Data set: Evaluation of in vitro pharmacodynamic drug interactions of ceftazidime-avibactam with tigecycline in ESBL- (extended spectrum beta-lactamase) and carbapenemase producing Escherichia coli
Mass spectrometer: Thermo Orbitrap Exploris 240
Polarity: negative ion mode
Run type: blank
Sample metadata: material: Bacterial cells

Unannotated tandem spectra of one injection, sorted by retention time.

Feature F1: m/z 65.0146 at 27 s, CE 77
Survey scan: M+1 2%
64.0068 3
65.0146 100

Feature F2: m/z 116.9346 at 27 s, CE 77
90.0100 53
99.9260 100
116.9362 88

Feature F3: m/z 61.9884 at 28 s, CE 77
45.9935 7
61.9885 100

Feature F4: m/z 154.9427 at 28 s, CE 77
49.9350 4
66.0099 100
76.9705 6

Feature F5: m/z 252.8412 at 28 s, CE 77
66.0099 80
107.0363 8
130.9303 13
154.9427 100
163.9094 8
252.8402 9

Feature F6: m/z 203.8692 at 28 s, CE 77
88.9400 4
91.9178 4
106.0412 81
114.9365 100
131.9110 4
178.1385 4
203.8675 4

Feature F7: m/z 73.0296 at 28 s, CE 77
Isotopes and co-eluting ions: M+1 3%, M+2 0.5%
72.9930 1
73.0296 100

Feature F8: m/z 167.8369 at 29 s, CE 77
132.8681 100
167.8365 10

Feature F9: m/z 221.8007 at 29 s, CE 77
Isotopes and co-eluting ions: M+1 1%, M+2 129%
61.9885 7
123.9022 100
159.8870 4
221.8006 11

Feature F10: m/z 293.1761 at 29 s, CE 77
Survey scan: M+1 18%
65.9823 3
71.0140 7
96.9603 3
106.0411 12
114.9361 3
122.0145 3
123.9022 5
127.0368 2
192.1157 10
194.9739 19
220.1471 53
221.1549 100
236.1056 56
262.9775 3
274.8813 6
293.1766 4

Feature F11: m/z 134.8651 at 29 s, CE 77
70.0234 1
82.0408 1
107.0503 1
134.8655 100

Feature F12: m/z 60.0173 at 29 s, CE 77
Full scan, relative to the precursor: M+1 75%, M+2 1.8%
59.9855 4
60.0173 100

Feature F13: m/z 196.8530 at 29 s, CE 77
61.9886 4
65.0147 4
76.9701 5
106.0413 100
134.8657 17
154.9480 2
178.9838 10

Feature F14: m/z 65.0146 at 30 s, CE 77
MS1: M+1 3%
64.0068 3
65.0146 100

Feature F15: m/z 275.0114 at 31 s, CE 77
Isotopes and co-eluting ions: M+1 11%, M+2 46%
65.0147 10
106.0413 100
241.1431 9

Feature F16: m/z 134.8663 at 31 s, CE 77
74.9751 1
83.0417 1
93.0463 1
99.9262 1
107.0511 1
134.8656 100

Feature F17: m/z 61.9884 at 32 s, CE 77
45.9935 8
61.9885 100

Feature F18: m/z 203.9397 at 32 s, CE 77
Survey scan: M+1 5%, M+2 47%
61.0922 4
106.0414 100
114.9365 71
125.8998 6
197.7787 4
203.9395 9

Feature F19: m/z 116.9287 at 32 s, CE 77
90.0100 32
99.9260 63
116.9285 100

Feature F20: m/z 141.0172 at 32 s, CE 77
59.0140 100
74.0587 4
99.0572 4
114.0107 5
141.0208 4

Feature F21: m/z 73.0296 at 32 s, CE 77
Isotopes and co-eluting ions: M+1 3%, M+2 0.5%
72.9929 1
73.0296 100

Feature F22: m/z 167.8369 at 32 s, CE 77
132.8681 100
167.8374 16

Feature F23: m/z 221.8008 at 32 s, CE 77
61.9886 6
123.9023 100
159.8871 6
221.8013 12

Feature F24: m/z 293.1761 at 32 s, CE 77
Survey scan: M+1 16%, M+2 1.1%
53.9465 3
71.0143 6
72.9007 3
96.9605 5
106.0414 14
114.9366 4
123.9022 7
148.0536 4
156.9911 4
192.1162 11
193.1599 4
194.9744 17
218.0975 3
220.1471 51
221.1550 100
236.1060 61
274.8810 9
293.1791 7

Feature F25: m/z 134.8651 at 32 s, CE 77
65.9985 1
93.0458 1
99.9256 1
101.0251 1
107.0505 1
134.8656 100

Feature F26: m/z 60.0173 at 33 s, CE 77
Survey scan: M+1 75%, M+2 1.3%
59.9854 4
60.0173 100

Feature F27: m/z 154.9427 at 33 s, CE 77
59.0136 5
66.0099 100
76.9702 7
154.9467 23

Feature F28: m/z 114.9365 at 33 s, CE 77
41.9986 2
64.0195 1
73.0408 5
97.9321 1
114.9365 100

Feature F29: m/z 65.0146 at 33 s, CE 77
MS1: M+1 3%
64.0068 3
65.0147 100

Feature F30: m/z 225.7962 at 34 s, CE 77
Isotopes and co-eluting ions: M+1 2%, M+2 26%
123.9023 28
125.9000 100
127.8976 27
225.7965 19

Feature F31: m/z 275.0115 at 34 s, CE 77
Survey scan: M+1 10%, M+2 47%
57.5054 3
60.1355 3
65.0149 4
69.8674 3
89.7395 3
106.0413 100
157.3184 3
275.0118 8

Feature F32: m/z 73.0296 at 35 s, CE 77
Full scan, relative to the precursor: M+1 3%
72.9932 1
73.0296 100

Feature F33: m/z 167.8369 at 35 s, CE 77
132.8681 100
167.8367 11

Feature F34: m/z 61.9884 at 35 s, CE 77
40.9589 1
45.9353 1
45.9935 8
61.9885 100

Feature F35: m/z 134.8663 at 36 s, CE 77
41.9985 1
65.9987 1
77.0867 1
99.9255 1
131.1268 1
134.8656 100

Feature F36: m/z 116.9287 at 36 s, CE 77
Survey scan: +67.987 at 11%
90.0100 14
99.9260 42
116.9273 100

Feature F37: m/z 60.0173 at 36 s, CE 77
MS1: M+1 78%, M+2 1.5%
59.9854 4
60.0173 100

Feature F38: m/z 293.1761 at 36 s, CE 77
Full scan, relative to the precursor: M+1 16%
64.9246 2
71.0141 6
76.9126 3
96.9600 3
106.0414 13
114.9364 7
123.9024 5
192.1158 10
194.9740 12
203.8710 3
220.1470 50
221.1548 100
236.1054 64
274.8824 7
293.1792 7

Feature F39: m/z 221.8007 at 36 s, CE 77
61.9886 5
123.9022 100
159.8871 3
221.8010 12

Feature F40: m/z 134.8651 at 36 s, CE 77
50.9692 1
58.9263 1
65.0146 1
65.9985 1
93.0464 1
99.9260 1
103.8623 1
117.0008 1
134.8656 100

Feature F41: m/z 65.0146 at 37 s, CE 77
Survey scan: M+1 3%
64.0068 4
65.0146 100

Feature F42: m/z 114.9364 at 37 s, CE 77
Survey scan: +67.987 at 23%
41.9986 3
64.0192 2
73.0408 6
114.9364 100

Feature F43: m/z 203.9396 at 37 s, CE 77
59.4886 3
91.5470 4
102.7899 4
106.0413 100
114.1645 4
114.9365 72
203.9392 10

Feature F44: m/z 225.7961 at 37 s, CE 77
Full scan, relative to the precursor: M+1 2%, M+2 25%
122.1534 2
123.9022 29
125.8999 100
127.8975 23
154.1483 2
225.7965 20

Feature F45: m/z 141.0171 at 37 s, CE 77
41.4198 3
43.2467 4
49.5770 4
59.0139 100
65.6437 4
95.4401 4
108.4305 5

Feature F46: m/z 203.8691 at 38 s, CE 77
55.0547 4
62.0899 4
106.0412 100
114.9365 55
125.9002 5

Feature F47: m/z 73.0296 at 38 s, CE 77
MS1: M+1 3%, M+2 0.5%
73.0296 100

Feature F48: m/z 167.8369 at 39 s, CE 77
132.8681 100
167.8367 7

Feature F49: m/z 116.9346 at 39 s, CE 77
78.0435 6
90.0099 40
99.9259 100
116.9365 65

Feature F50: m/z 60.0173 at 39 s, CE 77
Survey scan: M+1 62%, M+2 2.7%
59.9854 4
60.0173 100

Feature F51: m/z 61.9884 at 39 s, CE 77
45.9935 7
61.9885 100
